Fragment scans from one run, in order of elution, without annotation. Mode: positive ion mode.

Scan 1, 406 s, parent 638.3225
153.002	8.4
224.112	9.1
281.143	9.4
341.266	15.8
360.199	8.4
518.205	9.1
634.354	12.4
635.349	45.2
636.356	13.3
638.319	100.0

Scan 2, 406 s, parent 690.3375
290.177	3.0
355.163	8.3
355.219	3.9
356.171	4.4
499.214	3.7
622.345	100.0
623.349	49.6
624.354	13.6
625.355	3.4
686.307	4.0

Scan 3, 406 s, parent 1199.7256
244.133	100.0
245.138	23.8
268.187	5.8
357.238	40.1
358.242	11.2
511.317	10.5
600.363	64.5
601.366	35.3
602.372	7.8
622.348	7.5

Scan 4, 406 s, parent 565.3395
238.077	13.7
372.284	15.6
373.287	15.1
413.301	13.0
416.276	21.9
454.234	11.8
500.333	15.1
529.362	47.1
562.392	13.5
565.335	100.0

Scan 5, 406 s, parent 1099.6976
166.068	2.4
200.118	2.3
355.174	2.3
371.233	2.4
500.331	4.2
501.336	3.1
622.347	100.0
623.348	46.6
624.352	11.0
625.343	4.3

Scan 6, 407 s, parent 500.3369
226.956	2.6
257.148	5.3
348.004	3.1
370.235	18.0
371.235	4.6
385.235	3.1
387.252	7.5
388.255	5.9
498.319	11.4
500.335	100.0

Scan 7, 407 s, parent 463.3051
186.079	5.3
199.103	3.7
241.996	3.7
283.189	4.3
309.079	3.7
313.169	3.8
319.655	4.0
329.167	3.9
428.869	3.7
463.302	100.0

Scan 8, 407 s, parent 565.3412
110.062	9.7
242.098	9.7
271.092	10.0
372.283	24.1
416.278	20.0
454.266	9.9
529.360	20.5
530.362	12.6
562.407	11.5
565.336	100.0

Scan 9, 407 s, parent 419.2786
153.065	6.2
167.068	6.4
180.114	5.8
204.090	6.4
279.131	6.2
312.106	5.7
324.150	5.6
328.663	6.6
375.154	5.6
419.277	100.0

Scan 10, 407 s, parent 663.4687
157.068	5.4
190.132	5.1
203.050	5.4
239.057	4.8
270.087	4.7
280.142	8.5
284.110	4.8
292.239	4.7
601.379	5.2
663.465	100.0

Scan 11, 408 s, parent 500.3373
257.150	3.9
348.007	3.9
370.236	8.5
385.240	2.5
387.252	11.5
388.252	3.1
389.256	2.5
498.107	3.0
498.318	9.7
500.336	100.0

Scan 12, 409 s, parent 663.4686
221.134	3.2
245.134	7.9
254.949	3.1
311.256	3.4
312.259	3.5
353.241	2.9
395.167	4.0
437.190	3.1
565.070	3.3
663.464	100.0

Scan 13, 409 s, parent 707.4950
174.088	4.3
177.084	4.0
236.152	5.1
259.206	4.3
277.116	4.0
504.872	4.3
516.304	4.3
545.560	4.9
622.352	4.7
707.490	100.0

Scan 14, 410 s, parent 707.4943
216.922	3.5
254.082	4.4
359.093	3.4
391.177	3.6
423.266	3.6
620.312	3.5
620.669	3.8
666.462	3.4
703.526	3.5
707.489	100.0

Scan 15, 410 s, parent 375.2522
119.082	9.0
151.080	7.3
174.133	7.3
295.169	7.4
320.156	6.7
328.668	6.7
331.219	6.8
356.204	11.1
357.230	7.0
375.250	100.0

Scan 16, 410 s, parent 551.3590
133.084	11.6
169.077	31.0
201.994	65.6
203.992	47.4
205.990	14.5
381.967	30.6
382.975	13.0
383.965	61.6
385.962	35.6
551.353	100.0

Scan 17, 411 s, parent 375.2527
186.106	5.7
195.123	5.0
272.142	5.0
319.669	5.6
329.162	6.5
330.245	5.4
356.193	5.8
356.219	5.9
358.232	5.0
375.250	100.0

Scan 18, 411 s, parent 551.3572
169.093	7.9
201.995	34.4
203.992	25.5
300.131	8.3
315.282	9.1
381.967	17.6
383.967	22.5
384.979	11.6
385.964	28.6
551.355	100.0

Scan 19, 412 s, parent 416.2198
138.037	34.4
140.052	44.6
166.068	46.1
169.054	100.0
170.065	51.8
238.088	34.4
250.124	41.0
319.225	37.9
334.166	43.1
416.217	54.3

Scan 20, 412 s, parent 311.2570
137.138	6.5
208.996	5.9
248.906	5.8
265.126	8.7
289.957	6.9
293.264	6.3
297.194	5.6
309.131	12.2
309.247	5.9
311.256	100.0

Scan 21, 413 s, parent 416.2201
152.051	76.5
166.067	76.0
168.047	100.0
169.055	46.9
296.135	50.3
310.111	81.5
311.126	52.5
374.191	38.0
376.228	40.2
416.216	53.1

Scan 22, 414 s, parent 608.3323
166.069	11.6
269.089	20.9
290.173	20.4
341.146	36.9
355.230	9.0
468.202	11.9
594.307	8.8
603.314	9.2
605.421	16.6
608.328	100.0

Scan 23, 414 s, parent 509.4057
173.034	9.9
226.113	10.2
234.952	10.8
259.119	10.1
265.167	10.2
321.058	10.1
352.000	13.6
443.337	12.9
506.260	16.0
507.327	100.0

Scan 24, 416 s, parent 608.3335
163.109	11.1
169.062	11.2
184.089	12.5
258.143	15.0
269.088	25.4
285.088	14.5
341.140	27.9
605.423	54.5
606.425	45.8
608.329	100.0

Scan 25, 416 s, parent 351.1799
126.031	7.1
151.098	7.4
217.162	5.5
232.081	6.4
251.124	7.0
292.042	6.7
317.052	7.4
317.112	6.2
323.119	6.3
351.177	100.0

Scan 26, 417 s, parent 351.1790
151.102	8.4
198.200	9.9
245.108	9.6
263.026	8.4
285.057	7.8
285.172	7.5
292.032	7.5
320.669	7.8
345.119	8.1
351.178	100.0

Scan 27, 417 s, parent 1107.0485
526.046	16.5
528.039	15.5
560.022	14.0
562.020	62.0
563.024	26.2
564.018	100.0
565.020	37.4
566.015	49.5
567.016	15.4
568.008	9.5

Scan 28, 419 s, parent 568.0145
140.055	19.4
150.092	14.6
293.062	16.1
329.039	13.5
516.287	18.6
528.043	12.5
565.023	35.0
566.017	100.0
566.321	12.4
568.008	30.1

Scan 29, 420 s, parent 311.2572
110.106	3.0
169.016	3.6
185.913	3.3
195.184	2.6
200.053	2.9
215.105	2.9
283.145	3.2
286.932	3.6
309.326	81.5
311.256	100.0

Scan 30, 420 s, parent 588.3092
375.247	4.3
416.196	11.8
431.906	3.7
432.910	3.9
468.224	22.1
470.224	19.6
500.256	8.3
502.249	5.0
556.270	10.0
588.304	100.0

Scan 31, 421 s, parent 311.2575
95.048	3.0
139.120	3.3
157.957	2.8
168.155	2.9
195.193	3.4
242.923	2.7
245.239	3.7
250.025	2.8
309.326	97.0
311.255	100.0

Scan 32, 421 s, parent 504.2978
138.037	5.4
147.989	5.9
227.087	5.3
243.121	5.2
277.143	5.6
363.265	5.3
451.263	5.6
501.337	7.4
502.338	12.0
504.296	100.0

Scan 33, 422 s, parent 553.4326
190.121	29.1
240.163	14.8
265.161	14.5
504.290	17.2
518.302	100.0
519.304	16.9
536.315	56.1
537.317	23.1
538.304	15.9
551.369	42.8

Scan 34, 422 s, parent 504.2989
269.176	4.2
345.230	4.8
410.280	4.8
415.278	4.5
451.508	4.0
466.814	4.1
468.290	4.1
501.340	10.2
502.338	9.5
504.295	100.0

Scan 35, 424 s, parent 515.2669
149.066	6.8
165.065	6.8
177.116	6.7
215.070	7.1
268.239	6.7
350.337	6.3
387.265	6.3
402.784	7.1
504.707	8.4
515.263	100.0

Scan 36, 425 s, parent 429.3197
101.004	8.2
140.072	9.9
145.108	9.1
180.997	8.5
193.122	9.6
209.091	8.6
240.127	9.7
350.885	8.3
390.123	8.5
429.317	100.0

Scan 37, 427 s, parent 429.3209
158.957	7.1
191.102	7.9
213.061	8.6
226.955	7.2
385.221	7.4
386.202	7.2
413.279	7.9
414.200	7.5
427.716	7.2
429.317	100.0

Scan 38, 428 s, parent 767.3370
196.137	17.7
369.179	18.0
693.384	41.0
707.376	15.8
708.379	14.0
709.367	16.9
729.371	23.7
765.333	89.0
765.544	24.1
767.336	100.0

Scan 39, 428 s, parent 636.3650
290.168	18.0
311.256	12.4
349.288	9.6
355.281	12.2
369.180	13.0
633.453	35.4
634.308	9.6
634.346	20.5
634.454	24.3
636.359	100.0

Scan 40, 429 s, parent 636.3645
134.099	2.2
258.143	3.7
280.131	3.1
290.171	4.4
311.255	7.5
369.178	15.3
633.449	5.3
634.349	3.3
634.461	3.9
636.360	100.0

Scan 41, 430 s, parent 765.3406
166.123	12.1
196.134	18.8
325.206	12.5
361.188	13.8
369.177	13.5
370.190	14.3
707.382	32.4
708.379	13.0
729.360	12.0
765.334	100.0

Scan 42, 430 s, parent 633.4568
258.148	13.9
280.130	21.5
290.176	15.0
311.261	11.4
349.177	16.1
355.286	12.8
369.178	100.0
370.181	20.9
404.240	12.2
633.449	53.6

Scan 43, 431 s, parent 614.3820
134.098	7.4
222.184	4.1
229.106	3.7
258.149	100.0
259.153	17.7
268.191	4.2
357.239	35.6
358.242	6.9
525.325	5.0
614.384	5.9

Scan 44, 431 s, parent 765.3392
166.128	13.0
196.132	22.3
244.137	11.3
369.179	21.5
671.398	13.5
693.387	25.2
707.377	36.5
708.383	11.2
729.349	14.5
765.338	100.0

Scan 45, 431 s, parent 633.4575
280.131	64.1
290.170	42.4
311.253	39.0
349.178	29.8
355.283	14.9
369.180	74.8
370.181	28.6
512.233	22.4
512.262	15.9
633.451	100.0

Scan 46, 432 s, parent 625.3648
244.135	10.4
266.114	11.5
292.189	11.9
311.255	11.6
355.164	61.4
356.168	21.8
498.215	20.2
622.343	40.6
623.345	51.2
625.363	100.0

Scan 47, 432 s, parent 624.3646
134.095	3.5
292.188	5.1
311.254	2.7
349.175	2.3
355.162	8.2
498.224	2.6
621.339	2.5
621.448	3.3
622.345	14.4
624.361	100.0

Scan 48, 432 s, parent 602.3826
134.094	10.5
224.203	8.8
244.133	100.0
245.135	16.3
262.145	4.6
311.255	22.8
312.256	9.7
359.256	18.2
513.327	7.8
602.377	6.2

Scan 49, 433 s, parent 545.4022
201.993	19.0
203.992	44.9
205.988	53.3
206.988	14.2
385.963	58.0
387.961	45.6
388.002	14.2
396.819	13.5
498.497	18.1
545.399	100.0

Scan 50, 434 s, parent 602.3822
134.095	23.0
224.199	5.4
244.134	100.0
245.137	20.5
246.136	5.8
311.256	37.1
357.235	5.6
359.254	26.2
360.257	7.9
602.374	7.5

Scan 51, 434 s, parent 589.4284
122.058	7.3
133.106	6.9
311.253	8.4
312.263	7.2
407.242	6.7
506.072	6.6
508.277	6.6
556.276	6.7
560.364	7.7
589.429	100.0

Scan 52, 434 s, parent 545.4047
166.017	10.1
201.998	14.0
203.995	23.4
204.991	11.5
205.991	16.4
385.964	30.4
387.959	27.7
475.298	11.4
480.477	13.3
545.404	100.0

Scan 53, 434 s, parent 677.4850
184.073	10.8
190.091	12.4
250.123	9.7
312.263	9.7
340.178	10.2
381.193	9.1
393.294	8.8
426.244	9.9
454.801	8.8
677.476	100.0

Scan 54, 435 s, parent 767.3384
244.142	13.2
590.442	13.3
693.377	16.0
707.378	14.8
709.378	11.3
710.379	10.4
730.366	11.6
765.334	100.0
765.534	34.9
767.334	93.4

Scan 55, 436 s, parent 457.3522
169.055	11.0
277.093	9.5
293.203	9.5
327.158	22.4
356.107	9.7
415.222	9.9
455.238	12.3
455.291	10.3
455.335	10.5
457.352	100.0

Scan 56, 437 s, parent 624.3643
266.116	12.6
292.185	11.0
311.255	19.2
355.164	15.8
356.172	11.9
455.688	14.1
621.316	19.8
622.257	10.0
622.342	56.1
624.357	100.0

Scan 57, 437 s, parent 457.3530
103.051	9.0
213.215	9.5
230.138	9.0
315.184	8.7
327.159	10.4
342.215	11.0
454.389	9.1
455.210	9.5
455.328	20.5
457.348	100.0

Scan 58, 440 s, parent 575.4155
157.083	10.6
168.941	12.3
253.141	9.6
311.158	10.6
311.257	8.9
430.231	11.9
509.180	10.8
559.276	9.4
573.400	9.6
575.411	100.0

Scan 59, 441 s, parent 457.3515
128.003	5.0
168.050	5.0
226.910	4.0
273.151	3.7
327.154	8.3
357.176	5.5
357.857	3.7
373.176	4.3
430.219	3.7
457.349	100.0

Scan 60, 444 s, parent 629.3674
125.061	7.7
197.078	10.9
210.131	8.4
225.171	7.3
230.099	7.3
311.261	10.8
365.198	7.5
441.264	9.5
499.360	7.5
629.363	100.0

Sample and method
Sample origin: Cyanobacteria
Acquired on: maXis
Study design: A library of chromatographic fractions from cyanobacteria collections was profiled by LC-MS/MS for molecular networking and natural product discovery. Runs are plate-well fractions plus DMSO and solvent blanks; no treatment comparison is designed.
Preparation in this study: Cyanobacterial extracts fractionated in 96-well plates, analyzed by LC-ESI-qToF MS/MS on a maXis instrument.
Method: LC-ESI-qToF MS/MS, maXis
Dataset: Cyanobacteria
MassIVE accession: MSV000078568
